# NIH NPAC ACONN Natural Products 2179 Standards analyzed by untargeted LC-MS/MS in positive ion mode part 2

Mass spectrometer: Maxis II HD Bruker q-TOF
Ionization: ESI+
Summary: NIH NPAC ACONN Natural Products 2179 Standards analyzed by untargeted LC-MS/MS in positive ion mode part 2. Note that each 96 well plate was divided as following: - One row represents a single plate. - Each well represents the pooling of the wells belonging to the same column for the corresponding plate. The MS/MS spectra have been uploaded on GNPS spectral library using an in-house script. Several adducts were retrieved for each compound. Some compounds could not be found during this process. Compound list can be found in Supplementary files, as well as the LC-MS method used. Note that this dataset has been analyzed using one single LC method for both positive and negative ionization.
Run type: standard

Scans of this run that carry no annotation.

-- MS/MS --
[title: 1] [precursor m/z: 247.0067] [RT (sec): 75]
Ion m/z	INTENSITY
189.918	15
187.003	61
186.928	47
171.905	40
168.994	34
168.918	15
167.000	9
159.009	100
153.893	16
143.984	17
143.012	55
140.997	21
125.002	13
90.900	8

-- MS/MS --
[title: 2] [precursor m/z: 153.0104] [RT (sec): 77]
Ion m/z	INTENSITY
141.017	19
140.982	22
139.003	17
123.006	23
122.968	9
118.016	14
110.018	9
109.012	9
108.990	9
104.995	10
101.015	22
97.007	100
78.996	37
72.934	12

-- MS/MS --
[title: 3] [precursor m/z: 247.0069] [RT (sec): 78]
Ion m/z	INTENSITY
204.942	6
189.915	8
187.001	64
186.930	35
171.905	21
168.991	36
168.916	16
159.009	100
153.895	16
143.983	31
143.012	44
140.994	8
125.001	20
90.904	5

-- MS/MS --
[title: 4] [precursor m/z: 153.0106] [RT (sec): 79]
Ion m/z	INTENSITY
150.962	10
141.990	35
141.016	54
140.980	34
139.001	18
122.969	40
118.017	34
110.020	49
109.011	13
104.994	21
97.009	100
90.979	17
79.018	13
78.996	28

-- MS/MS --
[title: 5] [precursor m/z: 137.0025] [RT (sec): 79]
Ion m/z	INTENSITY
125.008	12
116.005	10
104.014	56
95.998	100
95.967	7
95.009	72
90.001	11
87.994	13
87.931	7
87.118	8
86.992	56
86.002	37
77.982	12
76.997	9

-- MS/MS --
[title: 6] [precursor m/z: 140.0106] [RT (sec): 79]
Ion m/z	INTENSITY
132.945	15
127.993	19
125.971	12
125.947	13
125.002	13
122.017	12
110.013	37
106.992	19
101.991	22
99.005	37
98.983	16
97.008	100
88.991	43
78.996	46

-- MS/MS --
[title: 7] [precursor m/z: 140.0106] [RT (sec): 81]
Ion m/z	INTENSITY
124.964	49
119.017	18
117.015	22
110.005	18
109.015	28
107.949	16
106.955	14
101.001	27
99.004	47
97.007	100
96.990	29
93.977	17
79.016	45
78.996	31

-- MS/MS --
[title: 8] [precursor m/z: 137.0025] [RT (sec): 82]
Ion m/z	INTENSITY
125.010	31
117.999	8
115.982	8
104.015	50
97.005	16
95.999	74
95.062	8
95.009	100
86.993	73
86.964	7
86.002	26
77.986	28
77.905	8
76.998	13

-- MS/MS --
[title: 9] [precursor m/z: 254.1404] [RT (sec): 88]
Ion m/z	INTENSITY
254.140	100
210.114	4
194.964	5
193.120	5
154.085	6
138.092	47
135.043	5
132.962	7
123.015	4
120.082	22
96.080	6
95.011	5
94.065	59
93.050	4

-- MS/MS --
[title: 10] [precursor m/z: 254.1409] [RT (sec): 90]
Ion m/z	INTENSITY
254.138	100
194.931	8
158.950	7
154.093	8
150.970	20
138.095	63
132.959	11
120.081	11
96.082	23
95.071	6
94.065	99
93.069	7
91.052	7
79.019	7

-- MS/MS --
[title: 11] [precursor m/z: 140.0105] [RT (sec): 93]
Ion m/z	INTENSITY
127.950	14
124.965	23
123.870	12
122.966	7
122.020	6
119.015	12
117.011	13
103.994	8
99.004	100
97.008	86
90.989	7
80.995	6
79.021	14
78.997	14

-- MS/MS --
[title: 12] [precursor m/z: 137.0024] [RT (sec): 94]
Ion m/z	INTENSITY
125.013	17
116.006	14
109.990	9
104.015	82
99.006	8
96.996	6
95.999	85
95.009	100
93.046	8
87.998	10
86.993	68
86.002	43
77.985	25
76.988	16

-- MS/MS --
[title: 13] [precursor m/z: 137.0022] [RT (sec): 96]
Ion m/z	INTENSITY
120.003	7
116.006	12
107.991	8
104.014	43
102.952	8
95.999	73
95.008	100
88.114	6
87.998	7
87.069	5
86.991	77
86.916	6
86.003	25
77.988	16

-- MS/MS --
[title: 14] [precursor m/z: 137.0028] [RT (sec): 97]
Ion m/z	INTENSITY
125.009	14
118.948	16
116.007	25
104.013	60
97.000	15
95.999	82
95.009	58
94.865	6
90.000	6
88.008	11
87.926	11
86.992	100
77.988	35
77.952	7

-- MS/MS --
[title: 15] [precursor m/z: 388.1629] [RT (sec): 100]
Ion m/z	INTENSITY
388.159	100
282.134	7
200.093	8
184.097	7
183.089	3
182.081	14
166.087	22
164.073	3
156.066	3
140.072	7
138.096	3
128.070	4
122.095	3
120.081	4

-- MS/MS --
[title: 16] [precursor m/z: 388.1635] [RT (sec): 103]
Ion m/z	INTENSITY
388.159	100
200.089	11
191.041	9
190.966	10
182.082	24
172.956	11
166.090	10
164.071	12
159.010	8
152.946	16
140.072	8
136.078	10
120.084	11
111.045	11

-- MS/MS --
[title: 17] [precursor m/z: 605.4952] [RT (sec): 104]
Ion m/z	INTENSITY
575.983	10
575.484	14
566.974	11
566.489	10
546.485	11
545.997	23
545.487	76
188.970	25
173.945	11
172.959	13
170.958	100
155.935	18
152.947	47
150.947	10

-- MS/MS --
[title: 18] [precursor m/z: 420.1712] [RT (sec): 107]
Ion m/z	INTENSITY
343.157	16
342.155	100
236.130	4
137.084	11
119.072	5

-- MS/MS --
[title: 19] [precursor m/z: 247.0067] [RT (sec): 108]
Ion m/z	INTENSITY
189.915	9
187.003	66
186.929	60
171.904	21
168.993	24
168.916	28
159.009	100
153.893	22
143.984	31
143.014	27
140.998	6
125.973	7
125.002	25
90.903	7

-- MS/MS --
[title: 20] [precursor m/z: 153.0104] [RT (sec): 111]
Ion m/z	INTENSITY
141.987	13
141.017	36
140.981	31
126.999	10
123.009	18
118.016	35
110.019	17
109.011	11
108.990	13
104.996	16
101.014	23
97.007	100
79.020	14
78.996	46

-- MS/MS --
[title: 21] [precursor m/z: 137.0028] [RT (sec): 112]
Ion m/z	INTENSITY
116.006	37
108.981	7
107.005	7
104.015	74
102.949	8
97.006	9
95.998	86
95.009	80
94.990	12
87.091	6
86.992	100
86.002	46
78.991	8
77.988	38

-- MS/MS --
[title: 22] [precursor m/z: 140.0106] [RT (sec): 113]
Ion m/z	INTENSITY
125.973	8
125.000	8
124.964	20
122.970	8
119.016	15
118.992	10
117.014	21
109.007	13
106.955	10
99.004	40
97.007	100
80.992	19
80.021	7
78.996	29

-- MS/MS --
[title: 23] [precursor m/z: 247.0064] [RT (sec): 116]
Ion m/z	INTENSITY
189.913	24
187.003	65
186.927	43
171.905	48
168.992	23
168.918	42
159.008	100
153.894	43
143.984	38
143.013	52
140.996	20
125.002	15
108.915	21
90.904	9

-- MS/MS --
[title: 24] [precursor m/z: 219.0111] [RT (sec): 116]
Ion m/z	INTENSITY
219.014	13
159.007	100
158.952	10
145.980	6
143.986	43
143.932	8
142.978	8
141.000	23
122.986	8
99.002	10
97.995	4
97.003	8
80.991	5

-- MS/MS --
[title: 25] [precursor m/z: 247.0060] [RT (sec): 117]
Ion m/z	INTENSITY
189.915	25
187.001	62
186.928	37
185.007	8
171.905	57
168.990	16
168.917	38
159.007	100
153.895	30
143.985	45
143.013	55
140.998	21
125.002	24
90.903	9

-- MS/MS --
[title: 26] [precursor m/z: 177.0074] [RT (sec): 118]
Ion m/z	INTENSITY
147.007	11
126.010	11
125.010	7
118.001	13
117.004	22
116.006	21
105.012	13
104.014	75
97.002	8
96.007	31
95.009	100
87.995	6
86.994	10
86.003	28

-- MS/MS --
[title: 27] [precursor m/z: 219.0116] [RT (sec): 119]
Ion m/z	INTENSITY
219.011	7
162.059	5
159.007	100
158.957	18
148.041	5
145.103	4
144.968	5
143.983	42
143.929	5
140.996	12
133.911	6
127.969	5
99.003	6
97.006	7

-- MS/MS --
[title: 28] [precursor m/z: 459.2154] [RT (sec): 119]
Ion m/z	INTENSITY
459.213	36
326.163	5
135.062	11
134.061	100
124.041	16

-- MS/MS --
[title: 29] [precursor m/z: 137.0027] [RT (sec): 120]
Ion m/z	INTENSITY
116.005	17
108.009	5
104.015	56
102.949	5
97.007	7
95.998	44
95.010	100
87.993	13
86.993	89
86.004	33
77.986	24

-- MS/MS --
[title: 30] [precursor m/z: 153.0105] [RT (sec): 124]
Ion m/z	INTENSITY
141.987	19
141.013	26
140.981	29
123.006	16
122.970	24
110.019	32
109.011	27
104.994	13
101.012	27
97.007	100
90.980	21
88.989	18
79.020	14
78.997	59

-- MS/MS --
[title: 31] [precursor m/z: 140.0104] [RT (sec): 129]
Ion m/z	INTENSITY
127.000	7
125.973	8
124.967	12
122.972	5
117.016	20
110.987	10
110.011	17
108.974	5
100.995	6
99.004	80
97.008	100
88.990	16
80.991	26
78.997	39

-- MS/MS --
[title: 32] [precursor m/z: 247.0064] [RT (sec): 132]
Ion m/z	INTENSITY
189.913	11
187.003	49
186.929	54
171.905	54
168.992	31
168.918	22
159.008	100
153.895	29
143.984	37
143.013	34
141.000	10
125.002	25
108.915	10
90.903	23

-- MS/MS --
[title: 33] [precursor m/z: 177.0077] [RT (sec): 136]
Ion m/z	INTENSITY
147.006	9
126.011	9
125.012	12
118.001	10
117.004	17
116.006	25
108.996	6
105.012	14
104.014	54
97.003	16
96.006	38
95.009	100
86.999	9
86.002	32

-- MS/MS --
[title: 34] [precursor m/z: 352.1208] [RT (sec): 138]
Ion m/z	INTENSITY
352.119	64
334.107	25
304.069	17
303.065	100
275.071	11
263.070	4
247.076	19
245.062	11
235.075	6
217.064	10
205.064	4
189.070	14
175.063	4

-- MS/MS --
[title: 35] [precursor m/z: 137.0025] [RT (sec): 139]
Ion m/z	INTENSITY
125.010	14
120.964	6
116.006	20
107.000	9
104.015	55
97.997	6
97.008	10
95.998	67
95.010	100
86.992	92
86.002	29
77.987	39
76.999	14
74.002	5

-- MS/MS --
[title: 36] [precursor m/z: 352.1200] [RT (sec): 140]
Ion m/z	INTENSITY
352.118	57
335.115	4
334.110	21
304.072	13
303.067	100
303.029	5
291.060	5
275.065	9
247.074	20
245.061	7
235.076	9
217.066	9
190.069	5
189.076	11

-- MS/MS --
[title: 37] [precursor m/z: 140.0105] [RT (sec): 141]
Ion m/z	INTENSITY
125.960	16
125.002	19
124.962	14
122.967	12
119.017	9
115.009	8
110.008	32
106.966	9
101.993	9
99.993	8
99.004	100
97.008	51
78.995	23
76.962	12

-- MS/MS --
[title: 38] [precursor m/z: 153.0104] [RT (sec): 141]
Ion m/z	INTENSITY
141.017	28
140.980	43
138.959	13
132.011	18
123.009	54
118.017	13
110.019	43
109.014	33
104.995	42
101.016	26
97.009	100
92.009	15
79.017	12
78.995	20

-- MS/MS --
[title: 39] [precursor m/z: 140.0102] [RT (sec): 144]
Ion m/z	INTENSITY
127.954	16
125.002	16
124.970	55
119.016	14
118.986	15
107.009	21
101.991	26
99.003	82
97.006	100
96.010	17
88.989	21
80.988	20
80.868	15
78.993	38

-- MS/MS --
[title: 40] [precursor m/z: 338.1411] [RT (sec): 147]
Ion m/z	INTENSITY
338.139	75
191.090	14
190.087	100
188.072	7
149.060	9

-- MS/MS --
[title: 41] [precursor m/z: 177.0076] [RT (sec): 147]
Ion m/z	INTENSITY
147.006	8
146.007	9
125.012	11
117.999	14
117.004	14
116.006	32
105.012	11
104.015	37
97.005	13
96.005	32
95.008	100
86.995	19
86.004	29
77.989	7

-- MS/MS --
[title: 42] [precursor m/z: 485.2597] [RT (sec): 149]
Ion m/z	INTENSITY
371.224	30
359.223	50
353.212	40
342.216	25
341.211	100
335.200	45
323.200	63
171.117	20
161.133	51
153.057	19
145.102	20
125.061	29
119.087	24
79.019	57

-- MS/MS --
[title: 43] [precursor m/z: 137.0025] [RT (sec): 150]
Ion m/z	INTENSITY
125.011	7
116.007	13
104.015	70
103.982	5
101.994	6
95.998	59
95.010	100
87.929	8
86.991	79
86.001	9
77.986	32

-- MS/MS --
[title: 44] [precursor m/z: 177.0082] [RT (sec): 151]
Ion m/z	INTENSITY
147.005	5
146.007	6
125.012	8
118.000	10
117.004	15
116.005	19
108.995	8
105.013	16
104.014	43
97.005	8
96.006	35
95.010	100
86.992	9
86.002	32

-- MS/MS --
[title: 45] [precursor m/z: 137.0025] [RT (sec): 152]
Ion m/z	INTENSITY
125.012	5
116.006	18
106.996	7
104.015	60
97.004	7
95.998	100
95.009	84
91.986	4
90.003	4
87.999	14
86.993	86
86.003	39
77.988	19
76.998	7

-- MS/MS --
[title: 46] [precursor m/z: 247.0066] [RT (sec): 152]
Ion m/z	INTENSITY
189.915	12
187.003	78
186.929	46
171.906	35
168.991	38
168.920	31
159.006	100
153.895	25
143.984	32
143.011	39
140.996	30
124.999	19
109.978	7
90.903	13

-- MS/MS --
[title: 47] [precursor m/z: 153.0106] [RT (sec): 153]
Ion m/z	INTENSITY
141.988	53
141.018	60
140.981	35
123.009	40
122.969	13
118.015	15
110.019	44
108.989	17
104.995	35
104.961	14
101.012	18
97.008	100
88.991	18
78.996	65

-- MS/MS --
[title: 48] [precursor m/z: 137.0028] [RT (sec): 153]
Ion m/z	INTENSITY
125.011	6
116.007	18
109.990	8
108.010	7
104.014	42
99.005	9
97.001	7
95.998	100
95.009	85
87.998	6
87.928	5
86.992	65
86.003	30
77.985	15

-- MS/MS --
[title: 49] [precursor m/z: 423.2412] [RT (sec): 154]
Ion m/z	INTENSITY
369.197	14
357.203	64
340.199	30
339.196	100
321.184	74
161.132	81
147.122	11
145.103	43
143.085	33
133.100	35
119.083	29
117.069	13
105.069	19
93.070	18

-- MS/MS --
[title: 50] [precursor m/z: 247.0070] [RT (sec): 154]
Ion m/z	INTENSITY
189.916	12
187.002	59
186.928	65
171.905	61
168.992	33
168.920	17
159.008	100
153.894	38
143.985	22
143.012	62
140.997	23
125.001	29
99.004	10
90.903	25

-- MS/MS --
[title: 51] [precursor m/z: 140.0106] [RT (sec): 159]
Ion m/z	INTENSITY
131.997	14
128.995	5
127.985	9
124.996	6
124.964	40
117.016	6
116.988	7
110.009	38
102.014	14
99.003	25
97.009	100
90.992	6
80.989	20
78.986	8

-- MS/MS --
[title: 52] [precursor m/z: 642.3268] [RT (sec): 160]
Ion m/z	INTENSITY
642.327	100
614.332	35
543.258	40
515.259	10
486.241	12
418.205	12
415.200	33
347.132	11
290.115	13
262.127	12
197.128	17
174.056	24
169.134	64
70.063	24

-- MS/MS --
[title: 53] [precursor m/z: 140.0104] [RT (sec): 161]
Ion m/z	INTENSITY
129.970	21
124.965	21
118.995	22
117.011	22
110.011	23
104.957	37
104.014	21
101.992	14
99.001	100
97.008	81
88.994	18
80.991	27
80.981	25
78.995	43

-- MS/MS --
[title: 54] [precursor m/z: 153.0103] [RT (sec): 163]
Ion m/z	INTENSITY
141.019	51
140.978	29
123.012	21
118.019	9
110.020	34
110.002	12
107.954	13
106.973	10
105.966	8
101.014	44
97.007	100
90.981	8
78.995	21
72.936	9

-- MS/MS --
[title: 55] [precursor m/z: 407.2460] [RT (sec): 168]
Ion m/z	INTENSITY
359.218	19
353.213	23
342.216	13
341.214	60
335.197	16
323.200	58
161.134	100
159.119	20
153.059	15
145.100	34
133.099	15
131.070	27
130.066	29
119.086	23

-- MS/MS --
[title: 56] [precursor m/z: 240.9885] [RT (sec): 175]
Ion m/z	INTENSITY
198.998	9
181.124	5
180.986	41
171.003	13
162.977	9
152.991	5
152.054	5
138.994	5
134.981	7
120.980	10
105.022	5
102.969	41
84.958	100
79.020	7

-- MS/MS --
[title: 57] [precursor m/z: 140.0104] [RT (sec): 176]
Ion m/z	INTENSITY
124.959	13
118.993	19
110.011	14
109.003	19
106.954	16
106.010	15
101.995	15
99.004	63
97.008	100
96.973	17
90.985	20
88.988	15
80.988	16
78.994	69

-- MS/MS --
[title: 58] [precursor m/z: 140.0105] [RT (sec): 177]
Ion m/z	INTENSITY
135.986	15
131.994	11
125.003	12
124.965	42
122.980	11
119.996	12
119.015	15
103.997	11
99.002	77
97.006	100
90.989	11
90.923	12
88.993	19
78.996	64

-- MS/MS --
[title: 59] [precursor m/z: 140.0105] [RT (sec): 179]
Ion m/z	INTENSITY
131.993	10
125.974	7
122.969	9
122.946	7
118.996	7
117.017	8
101.995	25
98.999	33
97.008	100
96.004	21
94.976	6
93.957	6
87.997	12
80.992	13

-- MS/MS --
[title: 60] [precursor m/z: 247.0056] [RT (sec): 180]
Ion m/z	INTENSITY
187.002	71
186.929	91
171.906	65
168.991	36
168.918	39
159.008	100
153.895	39
143.984	31
143.012	48
140.993	13
125.973	13
125.001	16
99.001	11
90.904	29

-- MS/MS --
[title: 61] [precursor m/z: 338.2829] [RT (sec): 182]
Ion m/z	INTENSITY
338.281	100
227.159	4
226.156	32
208.148	2
166.134	7
154.134	5
153.128	3
142.087	10
126.108	1
125.107	6
116.070	6
101.949	1
97.074	3
74.059	2

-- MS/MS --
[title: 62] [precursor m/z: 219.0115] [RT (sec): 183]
Ion m/z	INTENSITY
219.009	13
201.004	10
189.028	5
171.078	6
159.008	100
158.955	11
143.984	60
142.980	7
140.996	43
125.973	6
122.988	6
117.069	5
107.953	6
80.992	9

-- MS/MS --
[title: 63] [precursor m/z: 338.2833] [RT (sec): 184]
Ion m/z	INTENSITY
338.281	100
226.156	45
217.980	3
215.987	3
199.973	5
166.134	9
154.133	4
153.127	3
143.093	3
142.087	10
125.108	5
123.088	3
116.071	9
97.078	3

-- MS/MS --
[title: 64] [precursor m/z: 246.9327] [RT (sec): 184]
Ion m/z	INTENSITY
189.913	24
187.003	63
186.928	44
171.905	45
168.993	23
168.918	25
159.007	100
153.895	33
143.984	28
143.013	26
140.996	22
125.004	19
108.915	14
90.903	20

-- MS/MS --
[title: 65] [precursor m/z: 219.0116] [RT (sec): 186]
Ion m/z	INTENSITY
159.008	100
156.846	5
152.961	5
143.984	20
140.997	14
134.959	5
125.973	10

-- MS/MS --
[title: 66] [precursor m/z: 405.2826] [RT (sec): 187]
Ion m/z	INTENSITY
405.280	100
387.269	6
305.187	6
261.167	4
219.173	9
171.082	15
169.101	11
157.107	8
149.096	10
135.079	4
121.102	8
107.084	6
105.070	5
93.071	4

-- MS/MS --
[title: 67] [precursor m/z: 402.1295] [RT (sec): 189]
Ion m/z	INTENSITY
402.126	72
371.105	16
370.099	100
342.102	15
327.082	20
323.088	11
311.092	20
308.065	19
307.060	11
299.084	9
297.080	16
295.059	10
253.050	10
225.057	9

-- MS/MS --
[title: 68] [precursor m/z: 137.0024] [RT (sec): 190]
Ion m/z	INTENSITY
125.015	7
116.009	12
108.010	5
104.014	39
97.000	5
95.998	57
95.008	92
87.997	9
86.992	100
86.003	17
77.986	32

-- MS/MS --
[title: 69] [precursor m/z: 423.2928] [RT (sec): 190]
Ion m/z	INTENSITY
423.288	80
406.291	19
405.274	100
373.160	18
241.191	17
225.047	16
219.176	34
211.108	19
192.098	19
177.086	17
161.006	17
149.099	20
135.076	34
93.070	27

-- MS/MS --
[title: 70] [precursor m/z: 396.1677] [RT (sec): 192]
Ion m/z	INTENSITY
385.136	23
287.144	21
278.145	27
256.150	29
247.145	25
205.042	21
187.028	27
171.003	30
152.990	100
145.101	26
134.979	66
119.085	27
107.088	24
79.020	62

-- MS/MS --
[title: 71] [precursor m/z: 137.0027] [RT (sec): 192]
Ion m/z	INTENSITY
125.012	9
109.989	5
107.002	6
104.014	39
102.952	4
97.001	8
95.999	76
95.009	100
94.979	6
86.993	67
86.004	44
79.021	5
77.985	12

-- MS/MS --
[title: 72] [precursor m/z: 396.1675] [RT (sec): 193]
Ion m/z	INTENSITY
325.130	37
265.049	49
247.147	49
216.135	35
212.998	80
205.039	36
187.149	48
187.029	43
171.001	83
152.991	100
134.979	81
133.103	68
116.003	34
79.019	80

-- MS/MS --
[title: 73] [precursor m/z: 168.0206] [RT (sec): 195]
Ion m/z	INTENSITY
153.947	11
152.001	9
138.021	23
120.981	13
111.002	9
110.009	24
109.006	34
108.017	100
101.999	89
101.003	40
100.001	88
96.027	13
92.993	10
87.018	14

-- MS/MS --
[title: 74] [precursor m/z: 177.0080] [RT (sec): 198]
Ion m/z	INTENSITY
146.007	5
125.010	9
118.002	9
117.004	10
116.005	14
108.995	8
105.014	12
104.014	42
97.005	21
96.002	26
95.009	100
87.999	9
86.997	11
86.002	16

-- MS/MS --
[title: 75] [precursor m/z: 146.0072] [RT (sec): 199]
Ion m/z	INTENSITY
135.922	10
133.927	8
125.012	9
117.911	9
108.015	12
99.006	8
97.005	10
96.001	43
95.009	100
94.982	8
90.947	21
88.990	8
77.986	10
72.939	14

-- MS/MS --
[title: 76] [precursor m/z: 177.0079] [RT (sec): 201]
Ion m/z	INTENSITY
146.008	7
126.010	8
125.010	12
118.001	12
117.004	11
116.006	19
108.995	9
105.012	10
104.015	38
97.005	10
96.006	33
95.009	100
86.995	16
86.003	22

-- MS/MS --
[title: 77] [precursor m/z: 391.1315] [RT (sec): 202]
Ion m/z	INTENSITY
333.096	14
332.092	100
317.069	11
304.097	10
274.086	9

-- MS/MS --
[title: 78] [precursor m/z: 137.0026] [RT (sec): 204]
Ion m/z	INTENSITY
125.015	6
116.006	19
104.014	44
102.004	7
97.003	18
95.998	72
95.009	100
86.992	80
86.001	12
78.989	6
77.987	22
76.997	7
75.914	5

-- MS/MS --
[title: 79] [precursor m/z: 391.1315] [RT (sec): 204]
Ion m/z	INTENSITY
333.097	11
332.092	100
317.069	12
304.094	9
302.082	9
274.085	8

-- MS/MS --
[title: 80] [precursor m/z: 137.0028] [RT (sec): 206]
Ion m/z	INTENSITY
120.967	4
116.006	22
104.999	5
104.015	48
99.004	10
97.000	6
95.999	82
95.009	100
87.930	12
86.991	55
86.002	37
77.987	30

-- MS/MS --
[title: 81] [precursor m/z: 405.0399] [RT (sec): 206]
Ion m/z	INTENSITY
388.032	7
387.026	32
361.029	7
360.034	24
359.030	100
345.008	7
344.011	43
332.088	6
329.991	12
328.982	41
316.019	6
315.005	8
300.999	9
297.996	5

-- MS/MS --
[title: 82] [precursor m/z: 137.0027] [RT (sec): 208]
Ion m/z	INTENSITY
116.006	24
107.000	6
105.001	10
104.015	67
100.939	4
97.004	13
95.998	83
95.009	88
87.119	4
86.992	100
86.002	23
81.987	6
79.982	5
77.988	25

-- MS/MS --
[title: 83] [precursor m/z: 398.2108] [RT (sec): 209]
Ion m/z	INTENSITY
367.188	6
366.176	7
300.135	17
298.117	20
271.128	25
270.125	100
256.119	12
242.129	12
228.079	14
225.103	8
213.068	9
171.056	26
145.075	15
72.079	13

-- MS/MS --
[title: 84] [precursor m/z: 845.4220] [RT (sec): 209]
Ion m/z	INTENSITY
552.217	25
533.239	27
437.193	100
417.161	21
415.206	23
404.182	29
403.188	41
373.172	18
299.136	19
247.102	22
207.064	61
154.993	28
135.080	18
119.085	21

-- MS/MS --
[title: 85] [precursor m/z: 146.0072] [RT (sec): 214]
Ion m/z	INTENSITY
134.922	10
118.925	15
116.909	10
108.959	20
108.013	8
104.014	36
102.954	10
95.997	18
95.009	100
86.990	47
86.001	27
78.986	7
77.986	8
71.929	7

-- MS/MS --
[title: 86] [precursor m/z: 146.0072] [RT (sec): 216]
Ion m/z	INTENSITY
134.981	29
134.916	57
118.909	35
109.987	29
108.957	17
95.998	54
95.008	100
90.944	21
88.001	53
86.002	56
77.986	16
73.937	22
70.956	23
70.938	14

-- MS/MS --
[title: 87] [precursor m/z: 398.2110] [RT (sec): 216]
Ion m/z	INTENSITY
302.145	5
301.140	5
300.134	14
298.123	10
271.131	25
270.124	100
256.120	14
242.126	9
241.119	8
228.077	11
200.082	5
171.057	17
145.076	6
72.079	18

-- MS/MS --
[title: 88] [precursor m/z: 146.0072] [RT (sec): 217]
Ion m/z	INTENSITY
136.959	11
136.907	11
134.920	11
116.915	12
104.014	31
100.940	9
97.996	10
95.999	94
95.008	100
90.004	15
86.992	88
85.999	40
77.986	12
72.938	16

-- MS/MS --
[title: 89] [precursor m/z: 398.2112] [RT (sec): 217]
Ion m/z	INTENSITY
370.225	8
302.156	10
272.115	9
271.128	11
270.122	100
242.285	10
228.073	26
225.104	10
213.075	8
171.058	22
166.106	8
157.101	9
145.076	12
72.077	12

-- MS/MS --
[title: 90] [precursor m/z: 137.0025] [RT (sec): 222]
Ion m/z	INTENSITY
125.009	8
118.030	7
116.004	26
104.013	32
99.010	7
97.005	14
95.999	78
95.009	31
88.001	13
86.993	100
86.960	11
86.003	58
79.001	12
76.997	11

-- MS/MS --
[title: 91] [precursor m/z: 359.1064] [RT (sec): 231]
Ion m/z	INTENSITY
359.105	46
344.082	74
332.089	28
328.098	17
319.080	18
318.081	100
312.061	18
302.094	14
301.100	29
286.077	27
271.060	22
261.076	21
258.080	16
204.084	14
